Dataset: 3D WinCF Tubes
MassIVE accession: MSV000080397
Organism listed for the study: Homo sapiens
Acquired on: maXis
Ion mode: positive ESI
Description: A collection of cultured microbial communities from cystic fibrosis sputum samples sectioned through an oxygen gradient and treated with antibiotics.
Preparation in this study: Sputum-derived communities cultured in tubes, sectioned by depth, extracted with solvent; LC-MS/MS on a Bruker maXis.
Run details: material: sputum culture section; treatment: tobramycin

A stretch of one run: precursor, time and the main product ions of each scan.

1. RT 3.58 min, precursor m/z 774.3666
203.102|100  372.154|53  500.267|42  270.180|38  298.177|35  290.134|34  572.272|24  373.160|23  485.238|23  185.094|21  211.146|20  457.251|20  263.138|20  271.180|19  573.278|17  477.253|17  197.118|16  183.985|16

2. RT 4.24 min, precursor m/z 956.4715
302.150|100  326.174|89  655.334|86  628.316|65  627.317|50  656.336|26  298.186|23  227.108|21  303.153|21  441.192|20  637.318|20  312.155|19  344.196|18  162.048|17  219.244|17  362.980|17  542.266|17  956.473|16

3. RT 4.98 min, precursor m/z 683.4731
353.231|100  354.235|33  371.172|10  489.218|10  506.963|10  359.809|10  443.153|10  162.012|10  280.979|10  427.160|10  511.152|10  243.135|10  184.074|9  208.036|9  200.043|9  356.240|9  227.045|9  375.220|9

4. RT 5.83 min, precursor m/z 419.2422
419.241|100  111.045|17  307.899|16  315.158|15  131.087|14  337.209|14  373.136|14  228.088|14  355.202|14  146.171|13  149.021|13  272.117|13  276.916|12  300.955|12  187.153|11  204.163|11  247.135|11  266.958|11

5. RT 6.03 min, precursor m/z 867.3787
453.166|100  437.190|40  454.177|33  455.181|20  439.207|16  438.193|15  503.147|12  508.028|12  373.200|11  723.503|11  270.970|11  347.955|11  707.080|10  801.994|10  591.500|10  434.885|10  573.005|10  337.223|10

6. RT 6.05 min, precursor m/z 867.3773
453.168|100  454.173|67  437.191|29  438.196|17  455.173|17  453.232|12  365.119|8  453.655|8  784.839|8  570.852|8  454.248|8  801.359|8  412.711|8  821.169|7  416.147|7  444.807|7  494.981|7  633.803|7

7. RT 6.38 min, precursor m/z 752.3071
437.195|100  337.104|65  338.115|28  438.198|24  439.198|16  335.218|14  608.258|12  177.068|12  340.414|12  169.107|12  230.291|11  162.053|11  190.793|10  365.138|10  629.049|10  337.227|10  395.233|9  424.993|9

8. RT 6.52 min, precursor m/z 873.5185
595.328|100  596.336|54  335.151|16  353.163|10  597.331|7  318.146|7  518.391|6  825.283|6  864.257|6  339.260|6  317.144|6  295.200|6  423.164|6  598.335|5  302.050|5  339.132|5  690.645|5  786.200|5

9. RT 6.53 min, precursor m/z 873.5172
595.330|100  596.333|62  689.659|15  595.157|15  597.338|14  639.341|14  323.163|13  108.095|13  187.148|13  316.790|13  599.373|12  595.846|12  601.839|12  691.659|11  324.156|11  487.097|11  601.522|11  479.127|11

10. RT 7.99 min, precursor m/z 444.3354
444.338|100  184.068|39  157.019|29  93.069|27  264.938|26  119.091|25  164.925|24  149.113|23  177.070|23  343.237|22  162.050|22  175.073|22  184.976|22  424.293|22  185.135|21  144.090|20  191.128|20  309.323|19

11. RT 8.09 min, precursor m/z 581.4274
302.211|100  175.135|21  303.214|21  246.145|16  156.817|14  181.060|13  395.351|12  117.091|12  208.090|12  179.153|11  298.367|11  408.261|11  169.087|10  255.177|10  308.366|10  226.955|10  301.134|10  505.330|10

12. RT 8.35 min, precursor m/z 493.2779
363.176|100  139.078|78  307.107|59  419.230|59  251.044|45  133.087|40  252.057|37  185.080|35  434.260|32  364.179|31  165.058|29  225.080|29  433.260|27  179.067|26  490.309|25  195.089|25  364.246|25  81.073|25

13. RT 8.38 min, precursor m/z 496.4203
494.569|100  185.079|43  167.071|29  195.124|28  436.274|27  139.074|25  235.058|20  234.150|17  283.190|17  137.064|16  154.093|16  191.076|16  299.201|15  96.017|15  223.096|15  95.088|15  322.141|15  363.174|14

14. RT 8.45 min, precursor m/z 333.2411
224.129|100  195.090|13  150.093|10  109.102|9  91.057|8  119.087|8  165.091|8  209.121|7  136.114|7  240.266|7  137.095|7  152.111|7  133.084|6  187.148|6  141.964|6  331.227|6  204.112|5  226.808|3

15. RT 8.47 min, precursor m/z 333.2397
224.128|100  195.088|34  150.092|19  108.080|15  149.079|10  314.304|9  123.079|9  139.075|9  164.112|8  119.083|8  179.161|7  109.110|7  230.140|7  290.156|7  194.085|7  136.109|6  331.325|6  240.267|6

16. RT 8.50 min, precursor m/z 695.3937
695.393|100  45.903|11  291.221|10  678.086|9  184.072|9  96.087|8  336.250|8  280.304|8  383.252|8  691.653|8  269.119|8  306.171|8  552.546|8  552.504|8  345.269|8  291.194|8  173.023|7  323.187|7

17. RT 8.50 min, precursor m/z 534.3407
534.339|100  422.213|40  478.281|14  423.217|13  104.108|12  367.185|11  284.291|11  222.111|10  266.068|10  335.216|10  203.074|10  270.336|10  295.173|9  184.066|9  458.444|9  399.962|9  202.169|9  126.137|8

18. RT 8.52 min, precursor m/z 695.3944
695.395|100  692.395|13  382.137|10  551.570|10  676.483|10  507.336|10  219.165|9  627.461|9  660.464|9  438.092|8  635.371|8  692.559|8  693.389|8  416.176|7  184.076|7  335.165|7  453.275|7  96.087|7

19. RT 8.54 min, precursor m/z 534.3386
534.341|100  422.219|27  423.216|27  335.226|13  307.114|10  532.342|9  334.270|9  366.146|9  166.084|8  196.099|8  338.206|8  105.070|8  363.204|8  222.108|8  368.317|8  168.070|7  348.141|7  250.166|7

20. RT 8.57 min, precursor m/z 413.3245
153.055|100  413.323|65  125.060|10  171.061|7  86.094|6  247.200|6  194.992|6  77.038|6  98.061|6  102.058|6  126.063|6  154.055|6  184.070|5  172.061|5  125.001|5  130.948|5  159.066|5  152.852|5

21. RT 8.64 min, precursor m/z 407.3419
407.343|100  184.073|49  109.099|11  385.845|11  147.118|11  213.952|8  259.136|8  262.251|8  374.239|8  127.119|8  388.332|8  121.100|7  218.163|7  371.904|7  86.096|7  356.098|7  389.339|7  222.106|7

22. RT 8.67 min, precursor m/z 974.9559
637.305|100  659.287|81  335.219|37  638.310|37  660.289|28  654.330|20  336.219|18  639.310|16  661.289|14  655.333|13  659.788|7  582.239|5  640.315|5  661.344|5  339.286|4  516.830|4  660.533|4  463.561|4

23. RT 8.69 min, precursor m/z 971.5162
335.220|100  659.287|53  336.223|21  333.242|20  660.290|19  661.292|12  637.304|11  639.311|8  640.292|6  184.074|6  376.248|5  582.241|5  336.942|4  338.169|4  337.219|4  335.058|4  416.512|4  393.306|4

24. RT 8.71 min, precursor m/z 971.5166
335.220|100  659.283|61  660.290|32  336.224|22  637.299|17  638.305|12  333.239|11  782.552|10  639.319|7  578.531|7  246.791|7  387.380|6  660.176|6  334.246|6  366.144|6  655.775|6  337.110|6  576.336|6

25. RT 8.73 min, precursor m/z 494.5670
494.567|100  234.110|13  256.258|9  242.250|9  178.125|8  388.731|7  162.126|6  299.092|6  243.293|6  206.118|6  85.099|6  248.170|6  119.081|5  363.173|5  179.106|5  101.074|5  170.096|5  207.106|5

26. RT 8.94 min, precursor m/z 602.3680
602.367|100  292.155|32  293.157|25  542.346|21  246.150|19  430.217|18  274.143|17  543.351|16  228.140|16  370.198|16  275.148|13  256.133|12  247.129|10  310.166|9  133.089|8  247.155|8  366.225|8  223.145|7

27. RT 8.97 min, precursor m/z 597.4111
292.156|100  274.143|76  246.149|61  228.142|50  201.126|44  247.136|43  366.227|40  348.222|30  256.131|30  310.168|27  334.165|22  175.074|20  293.155|20  273.138|20  220.140|19  200.148|19  367.229|18  286.229|17

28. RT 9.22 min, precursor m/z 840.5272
184.075|100  577.517|17  782.571|17  578.527|16  146.985|15  784.578|14  776.459|12  185.077|12  838.687|12  136.121|11  780.593|11  138.055|9  729.569|9  838.634|9  270.088|9  184.104|8  244.109|8  279.100|8

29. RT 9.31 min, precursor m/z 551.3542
551.355|100  185.083|77  549.341|76  250.142|53  205.084|34  411.381|32  251.090|28  223.098|26  197.083|25  437.222|24  139.075|24  491.332|23  226.077|20  207.136|19  225.077|16  218.152|16  219.179|15  189.092|15

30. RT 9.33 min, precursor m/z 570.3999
251.093|100  205.084|52  269.106|51  233.082|33  223.096|19  189.097|18  252.098|17  253.102|16  308.145|15  478.319|13  270.104|11  487.330|11  179.073|11  197.063|11  458.247|11  177.094|11  103.040|10  267.198|10

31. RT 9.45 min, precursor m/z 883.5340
883.532|100  305.983|53  603.534|20  581.237|19  283.019|19  416.182|18  415.175|18  627.532|15  732.425|14  473.232|11  206.185|10  306.981|10  204.088|10  472.248|10  188.928|10  104.109|9  417.184|9  764.541|9

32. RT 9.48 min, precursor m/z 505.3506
505.350|100  393.221|28  102.092|28  284.296|24  207.085|18  503.336|17  490.415|16  394.286|15  185.986|14  281.101|13  285.300|13  503.367|13  330.338|12  377.040|12  135.119|12  463.339|12  337.260|12  392.196|12

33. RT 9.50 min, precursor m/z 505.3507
505.352|100  393.227|50  256.267|41  242.841|31  391.207|30  503.344|30  454.337|28  184.152|28  88.071|26  185.065|25  414.130|25  311.327|23  340.355|23  394.231|22  481.362|22  85.101|22  281.093|22  464.357|22

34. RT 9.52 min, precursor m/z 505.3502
505.350|100  393.219|54  256.261|35  503.329|31  395.237|29  370.338|27  391.213|26  265.025|22  162.996|21  195.100|21  127.045|21  266.094|21  503.365|21  401.804|21  152.010|20  175.142|20  270.317|20  284.107|20

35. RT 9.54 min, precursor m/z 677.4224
677.418|100  617.404|32  674.463|28  279.090|24  297.093|20  505.277|19  618.415|18  675.464|17  565.304|17  537.498|16  266.286|16  280.093|15  311.256|14  108.091|13  287.121|12  603.342|12  137.137|12  179.073|12

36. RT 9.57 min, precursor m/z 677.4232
677.420|100  617.401|32  675.459|25  505.275|19  618.401|19  674.458|17  311.258|15  506.282|14  537.481|14  179.113|11  565.306|10  140.074|10  95.090|9  281.101|9  427.303|9  137.134|9  585.560|9  184.077|9

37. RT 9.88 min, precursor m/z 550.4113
248.129|100  202.122|57  266.139|44  355.260|41  220.134|36  225.124|32  439.321|27  249.135|26  467.384|20  337.246|20  197.128|20  221.137|18  243.135|18  174.129|17  175.114|16  437.273|13  203.129|13  267.146|13

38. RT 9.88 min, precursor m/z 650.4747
292.156|100  101.072|61  274.143|43  310.167|42  229.126|26  650.470|25  256.136|23  246.149|22  648.409|21  647.408|21  228.140|19  264.270|18  281.139|16  334.165|15  247.140|14  331.196|14  647.447|13  201.127|13

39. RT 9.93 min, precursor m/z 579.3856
579.387|100  577.377|54  467.262|49  167.069|17  465.242|15  408.241|15  107.867|13  179.073|13  466.257|13  394.407|12  248.132|12  393.192|12  134.934|11  576.413|11  243.206|11  284.311|11  211.094|11  240.125|11

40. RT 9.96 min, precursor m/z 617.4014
617.403|100  505.277|37  393.149|13  615.479|12  615.583|11  506.285|10  507.283|8  205.110|7  394.157|7  480.115|7  130.094|7  183.134|6  235.100|6  88.047|6  517.355|6  505.352|5  561.329|5  261.079|5

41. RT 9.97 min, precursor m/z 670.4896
279.086|100  297.098|45  353.159|40  498.334|36  396.275|35  340.212|33  409.215|30  307.154|25  284.146|24  414.295|24  183.064|23  205.085|23  354.156|23  261.077|23  182.082|22  298.110|22  322.207|22  210.075|21

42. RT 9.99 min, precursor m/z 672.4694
279.086|100  297.099|76  353.157|67  284.152|52  228.087|48  233.079|48  610.463|33  261.079|33  498.348|31  243.067|28  280.091|28  322.201|27  669.613|27  456.299|26  207.101|23  235.095|23  217.092|23  308.151|22

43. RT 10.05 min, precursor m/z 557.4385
557.439|100  428.232|8  555.566|8  166.096|7  81.071|7  225.060|6  231.103|6  105.080|6  133.088|6  101.072|5  109.066|5  181.095|5  554.558|5  187.150|5  177.123|5  125.096|5  515.446|5  555.285|5

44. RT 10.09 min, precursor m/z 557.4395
557.439|100  231.100|23  555.421|16  555.358|13  526.180|12  443.236|11  363.301|11  438.303|11  497.354|10  309.288|10  364.272|9  375.280|9  314.244|9  536.574|8  555.567|8  282.804|7  554.578|7  442.236|7

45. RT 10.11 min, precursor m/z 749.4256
184.075|100  185.077|26  471.240|22  415.180|20  605.547|16  527.289|15  604.538|14  747.511|11  163.112|11  694.506|10  125.001|8  472.236|8  416.178|8  229.134|8  239.236|8  289.151|8  364.257|8  528.314|8

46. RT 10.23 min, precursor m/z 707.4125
184.075|100  707.417|55  704.462|39  705.459|37  382.214|18  492.327|18  85.104|17  247.253|15  125.007|15  184.112|14  107.099|14  411.324|14  141.134|13  592.345|13  338.122|13  117.104|12  332.194|12  704.763|12

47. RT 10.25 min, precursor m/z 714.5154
577.521|100  184.071|79  269.103|54  307.080|48  261.079|39  279.084|37  575.504|35  251.096|28  225.073|26  381.155|26  711.671|26  308.087|25  498.341|25  576.512|24  368.218|24  578.518|23  219.064|23  265.070|22

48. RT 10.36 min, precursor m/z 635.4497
635.452|100  633.436|64  523.323|35  521.308|31  125.099|13  521.370|12  294.129|12  577.417|12  149.135|11  96.081|11  364.198|11  632.607|11  263.136|11  475.372|11  95.053|11  283.023|11  272.984|10  87.977|10

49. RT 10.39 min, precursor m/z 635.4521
633.435|100  635.450|85  521.312|37  633.624|17  520.327|16  144.078|15  523.326|15  264.269|14  524.343|13  409.180|12  503.306|12  124.087|11  569.819|11  205.137|11  115.113|10  283.264|10  409.219|10  632.435|10

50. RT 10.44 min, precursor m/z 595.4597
595.457|100  264.124|67  192.138|63  101.073|39  262.107|32  190.122|30  263.113|26  220.102|22  329.364|21  171.073|20  280.133|20  279.230|20  310.320|20  248.064|19  216.107|19  592.460|19  593.436|18  161.116|17

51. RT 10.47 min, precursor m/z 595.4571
595.452|100  248.128|26  192.138|24  262.098|23  209.115|22  577.654|22  220.103|20  101.072|19  280.118|18  216.109|17  204.140|17  310.316|16  193.156|15  199.010|15  244.998|15  149.096|15  265.126|15  258.027|14

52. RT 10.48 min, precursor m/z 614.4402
614.440|100  502.314|35  503.315|12  390.187|6  181.048|6  239.094|3  558.381|3  177.126|3  118.087|3  225.041|3  391.190|3  133.091|2  225.075|2  372.178|2  334.132|2  106.077|2  421.260|2  253.114|2

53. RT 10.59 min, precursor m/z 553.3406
497.277|100  550.628|63  441.215|29  442.217|25  551.633|24  498.282|18  255.287|18  282.309|17  551.582|14  111.120|12  156.116|11  288.969|11  286.716|10  295.223|10  421.231|10  550.583|10  168.041|10  106.866|10

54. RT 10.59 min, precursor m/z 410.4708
410.471|100  87.976|13  123.118|12  162.053|12  238.155|12  225.087|12  122.975|12  119.089|11  184.071|11  214.260|11  148.083|10  228.749|10  85.101|10  206.105|10  341.166|9  372.939|9  259.107|9  243.129|8

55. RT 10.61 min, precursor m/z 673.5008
673.503|100  671.482|21  221.156|16  336.224|13  237.084|12  670.432|12  261.201|10  208.928|10  335.220|9  367.215|9  111.041|9  617.513|9  169.205|9  663.812|8  503.326|8  123.094|8  241.072|8  562.146|8

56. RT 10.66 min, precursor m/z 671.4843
671.485|100  333.204|21  391.260|16  265.115|16  339.288|13  337.287|12  319.232|12  669.420|11  95.086|11  151.105|10  340.146|10  646.983|10  489.367|10  119.085|10  133.086|10  534.458|10  148.088|9  336.216|9

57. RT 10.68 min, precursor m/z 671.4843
671.480|100  339.284|13  198.152|11  311.304|10  149.015|10  333.252|10  633.352|9  165.121|9  390.241|9  165.167|9  339.061|9  299.306|9  375.215|8  538.527|8  235.155|8  533.417|8  452.178|8  495.316|8

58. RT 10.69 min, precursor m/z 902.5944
902.588|100  899.587|51  900.593|40  349.128|29  780.543|25  423.205|24  842.549|21  406.184|19  389.171|17  308.198|17  433.257|16  550.392|16  219.830|15  673.480|15  193.111|14  305.977|14  575.491|14  465.449|14

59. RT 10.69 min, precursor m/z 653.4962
653.493|100  264.269|30  221.081|28  267.085|24  299.312|16  97.103|14  147.015|14  570.414|14  179.107|14  371.232|14  650.496|14  225.062|14  311.319|14  316.153|14  324.342|14  271.170|13  518.367|13  177.112|13

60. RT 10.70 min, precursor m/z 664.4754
664.472|100  661.467|55  662.487|54  552.355|45  440.220|43  293.210|36  493.333|28  339.293|22  316.192|20  631.494|18  125.092|18  436.266|18  553.360|17  357.050|17  549.332|17  180.175|16  550.353|16  448.305|15

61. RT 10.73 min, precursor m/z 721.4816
721.481|100  719.467|64  267.086|42  184.076|25  578.528|24  351.154|23  577.517|17  249.074|15  286.097|14  285.098|14  660.464|13  609.363|13  607.338|12  607.347|12  661.459|12  150.095|11  132.102|11  124.095|11

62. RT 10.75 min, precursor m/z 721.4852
721.484|100  719.470|83  267.088|69  184.072|42  577.514|36  607.344|23  268.090|21  253.067|20  719.560|20  249.075|16  661.467|16  342.155|15  285.098|14  192.830|14  302.132|14  658.469|14  86.099|13  95.088|13

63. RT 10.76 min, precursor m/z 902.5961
902.595|100  349.127|52  780.553|36  900.607|32  899.598|28  331.120|27  423.203|26  405.188|24  406.191|23  216.919|22  899.705|20  479.268|18  798.043|16  106.961|15  407.194|15  408.185|15  461.249|15  325.217|14

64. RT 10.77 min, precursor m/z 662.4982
662.491|100  552.350|34  550.373|24  660.465|12  660.527|12  403.336|9  659.487|9  660.644|9  124.084|9  101.068|8  492.327|8  660.699|8  81.943|8  261.140|8  334.197|8  227.202|8  264.267|8  437.264|8

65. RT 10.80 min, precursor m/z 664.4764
662.493|100  664.482|45  550.366|38  235.093|24  552.353|18  279.087|17  334.199|16  551.365|14  216.140|13  553.366|12  661.483|12  407.276|10  278.135|10  170.116|10  311.294|9  326.119|9  374.279|9  234.150|9

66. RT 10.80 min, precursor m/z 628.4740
239.055|100  221.046|34  177.054|30  295.114|29  195.070|18  222.048|17  241.069|15  521.306|12  149.062|12  257.058|12  313.130|11  223.064|11  169.051|11  231.006|10  240.060|10  253.069|10  212.065|9  221.114|9

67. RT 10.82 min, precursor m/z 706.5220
706.523|100  482.276|38  703.518|33  704.508|24  594.395|24  702.523|22  595.466|20  703.465|19  171.093|19  702.509|19  184.075|18  185.078|17  223.057|17  306.132|17  595.400|17  643.520|16  163.074|16  418.257|16

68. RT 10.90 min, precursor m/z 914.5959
914.598|100  780.550|48  360.184|37  781.559|37  418.179|28  332.187|23  912.631|22  378.192|21  910.620|17  788.494|16  849.535|15  373.193|15  723.488|15  535.254|14  803.590|14  400.170|14  366.165|14  744.952|14

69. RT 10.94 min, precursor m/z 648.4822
304.153|100  378.229|62  648.476|52  286.145|47  226.124|47  360.216|43  245.116|42  190.123|35  535.318|35  490.346|32  332.222|30  406.226|30  276.164|27  350.156|26  435.295|26  188.109|23  322.163|23  287.144|23

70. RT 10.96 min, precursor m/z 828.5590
828.557|100  334.170|17  353.153|17  352.178|16  302.176|15  101.070|15  374.162|15  264.269|14  123.090|13  118.087|13  228.106|13  666.525|12  464.299|12  184.074|11  335.172|10  393.160|10  296.122|9  824.547|9

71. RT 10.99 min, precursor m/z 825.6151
334.169|100  448.236|65  374.164|57  352.170|50  335.163|49  393.175|44  392.163|42  769.547|39  449.242|38  822.538|37  768.518|33  504.294|27  350.153|26  822.601|23  303.179|23  306.169|22  184.078|22  332.151|22

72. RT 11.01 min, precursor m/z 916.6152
916.609|100  914.596|73  321.134|21  780.552|19  856.585|15  418.193|12  721.490|11  696.105|11  912.633|10  781.565|10  599.496|9  89.061|9  423.168|9  104.106|9  378.202|9  861.607|9  204.121|9  913.626|9

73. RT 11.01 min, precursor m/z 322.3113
322.311|100  320.177|11  110.060|10  97.049|9  208.076|8  52.971|7  294.132|7  159.867|6  238.134|6  183.091|6  220.108|6  235.220|6  237.108|6  254.128|6  222.204|5  282.321|5  250.216|5  111.073|5

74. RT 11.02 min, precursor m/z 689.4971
689.495|100  300.058|40  687.476|36  223.068|36  282.051|29  277.115|27  227.129|26  199.156|20  296.116|20  577.360|19  305.153|18  299.061|18  207.028|18  576.505|17  93.069|17  357.069|17  578.395|17  115.110|17
